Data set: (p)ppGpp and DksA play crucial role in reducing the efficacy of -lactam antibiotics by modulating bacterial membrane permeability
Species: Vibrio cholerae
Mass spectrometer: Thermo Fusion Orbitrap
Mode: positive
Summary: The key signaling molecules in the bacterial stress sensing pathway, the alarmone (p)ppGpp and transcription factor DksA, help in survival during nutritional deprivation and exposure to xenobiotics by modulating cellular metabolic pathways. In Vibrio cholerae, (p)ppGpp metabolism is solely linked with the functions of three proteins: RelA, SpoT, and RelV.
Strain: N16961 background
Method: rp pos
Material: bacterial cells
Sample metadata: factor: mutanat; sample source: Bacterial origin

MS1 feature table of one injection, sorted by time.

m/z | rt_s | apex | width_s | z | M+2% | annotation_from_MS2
231.0976 | 75 | 8.1e4 | 12 | 1 | - | C9H15N2O5+
217.0819 | 75 | 3.6e4 | 14 | - | - |
198.0373 | 77 | 3.5e4 | 7 | - | - |
308.0912 | 79 | 5.5e5 | 12 | 1 | 4 |
330.0731 | 79 | 4.5e4 | 12 | 1 | - |
124.0394 | 82 | 3.7e6 | 9 | 1 | - | C6H6NO2+
150.0584 | 82 | 2.2e5 | 9 | 1 | - | Methionine, C5H11NO2S [M+H]+
139.0503 | 82 | 8.9e4 | 11 | 1 | - | C6H7N2O2+
171.0264 | 86 | 5.8e4 | 11 | - | - |
123.0554 | 88 | 1.7e6 | 9 | 1 | - | Nicotinamide, C6H6N2O [M+H]+
165.0910 | 91 | 3.9e4 | 19 | - | - |
245.0632 | 95 | 7.4e4 | 9 | 1 | - |
215.0162 | 95 | 5.7e4 | 12 | 1 | - |
216.1707 | 97 | 2.8e5 | 18 | 1 | - | C10H22N3O2+
275.1350 | 98 | 4.2e4 | 16 | - | - |
137.0460 | 102 | 8.3e5 | 11 | 1 | - |
159.0278 | 102 | 2.0e5 | 11 | 1 | - |
295.0663 | 102 | 1.9e5 | 11 | 1 | - | C10H8N8NaO2+
273.0843 | 102 | 7.8e4 | 7 | 1 | - | C10H9N8O2+
180.0880 | 105 | 4.2e4 | 12 | - | - |
245.1132 | 107 | 7.3e4 | 16 | - | - | C10H17N2O5+
130.0500 | 109 | 7.0e4 | 12 | - | - |
127.1118 | 111 | 4.7e4 | 103 | - | - | C8H15O+
165.0910 | 111 | 4.1e4 | 7 | - | - |
332.0755 | 118 | 5.8e4 | 18 | 1 | - |
248.0319 | 120 | 1.6e5 | 9 | 1 | - | Pyridoxal 5'-phosphate, C8H10NO6P [M+H]+
462.1467 | 120 | 4.5e4 | 441 | - | - |
165.0910 | 120 | 4.1e4 | 7 | - | - |
89.0599 | 121 | 7.2e4 | 191 | - | - | C4H9O2+
202.1802 | 128 | 9.3e4 | 14 | - | - | 4-Hydroxy-1-(2-hydroxyethyl)-2,2,6,6-tetramethylpiperidine, C11H23NO2 [M+H]+
217.1183 | 128 | 4.3e4 | 14 | - | - |
101.0235 | 130 | 1.9e5 | 9 | 1 | - | C4H5O3+
275.0075 | 130 | 1.7e5 | 9 | 1 | - |
393.0341 | 130 | 1.3e5 | 9 | 1 | - |
141.0159 | 130 | 1.1e5 | 9 | - | - |
259.0299 | 130 | 5.5e4 | 9 | - | - |
202.9863 | 130 | 5.5e4 | 12 | - | - |
279.0292 | 130 | 5.5e4 | 9 | - | - |
290.9798 | 130 | 5.1e4 | 9 | - | - |
115.0391 | 130 | 4.8e4 | 9 | - | - |
162.9978 | 130 | 4.7e4 | 9 | - | - |
311.0554 | 130 | 4.0e4 | 9 | - | - |
307.9826 | 130 | 3.8e4 | 9 | - | - |
297.0398 | 130 | 3.7e4 | 9 | - | - |
206.0482 | 134 | 5.2e4 | 12 | - | - | C7H12NO4S+
221.1537 | 141 | 4.8e5 | 220 | - | - | C14H21O2+
278.5726 | 141 | 4.4e4 | 25 | - | - |
71.0857 | 143 | 4.0e4 | 305 | - | - |
148.9758 | 148 | 4.1e4 | 74 | - | - |
371.1015 | 150 | 1.1e6 | 225 | - | - |
372.1001 | 150 | 2.5e5 | 218 | - | - |
85.1013 | 150 | 6.2e4 | 339 | - | - |
165.0910 | 150 | 4.9e4 | 37 | - | - |
355.0700 | 150 | 4.1e4 | 227 | - | - |
153.1275 | 151 | 4.3e5 | 307 | - | - |
222.1570 | 151 | 7.4e4 | 218 | 1 | - |
102.9704 | 153 | 7.9e4 | 172 | - | - |
182.0812 | 155 | 3.0e5 | 11 | 1 | - | Tyrosine, C9H11NO3 [M+H]+
154.1308 | 157 | 5.2e4 | 262 | - | - |
132.1021 | 160 | 5.6e5 | 11 | 1 | - |
223.0637 | 160 | 2.0e5 | 195 | - | - |
86.0966 | 160 | 1.2e5 | 9 | - | - |
448.1168 | 160 | 4.4e4 | 395 | - | - |
165.0910 | 164 | 4.1e4 | 19 | - | - |
132.1021 | 174 | 8.6e5 | 9 | 1 | - |
86.0966 | 174 | 1.8e5 | 9 | - | - |
259.0925 | 180 | 1.2e5 | 14 | 1 | - |
308.0812 | 185 | 9.8e4 | 21 | 2 | - |
248.0765 | 185 | 4.8e4 | 12 | 1 | - |
165.0910 | 185 | 4.0e4 | 16 | - | - |
307.0835 | 187 | 1.1e6 | 23 | 2 | - |
613.1594 | 187 | 2.9e5 | 23 | 1 | 8 |
635.1414 | 187 | 6.1e4 | 23 | 1 | - |
148.9758 | 190 | 3.5e4 | 9 | - | - |
148.9758 | 198 | 3.7e4 | 9 | - | - |
101.0598 | 203 | 4.2e4 | 339 | - | - |
234.2428 | 205 | 5.3e4 | 225 | - | - | C13H32NO2+
255.2319 | 205 | 4.7e4 | 523 | - | - | C16H31O2+
127.1118 | 206 | 4.8e4 | 270 | - | - | C8H15O+
121.0860 | 206 | 4.5e4 | 229 | - | - |
445.1203 | 208 | 8.3e5 | 440 | - | - |
152.0568 | 208 | 4.6e4 | 7 | - | - |
284.0990 | 208 | 3.7e4 | 9 | - | - |
314.0917 | 222 | 3.6e4 | 5 | - | - |
268.1042 | 224 | 2.0e6 | 9 | 1 | - |
136.0618 | 224 | 3.6e4 | 9 | - | - |
261.1445 | 228 | 4.7e4 | 5 | - | - |
389.2032 | 228 | 4.6e4 | 7 | - | - |
246.1812 | 229 | 3.9e4 | 7 | - | - |
194.1176 | 231 | 1.1e5 | 27 | 1 | - |
171.0628 | 233 | 4.3e4 | 5 | - | - |
284.0991 | 235 | 2.3e6 | 7 | 1 | - | C10H14N5O5+
247.1290 | 235 | 5.9e5 | 5 | 1 | - | Val-Glu, C10H18N2O5 [M+H]+
137.0459 | 235 | 4.1e5 | 7 | - | - |
269.0881 | 235 | 4.0e5 | 7 | 1 | - |
152.0568 | 235 | 3.9e5 | 7 | - | - | C5H6N5O+
291.0700 | 235 | 3.2e5 | 7 | 1 | - |
306.0809 | 235 | 2.6e5 | 7 | 1 | - |
219.1339 | 236 | 4.8e4 | 12 | - | - |
163.9767 | 242 | 1.0e5 | 154 | 1 | - |
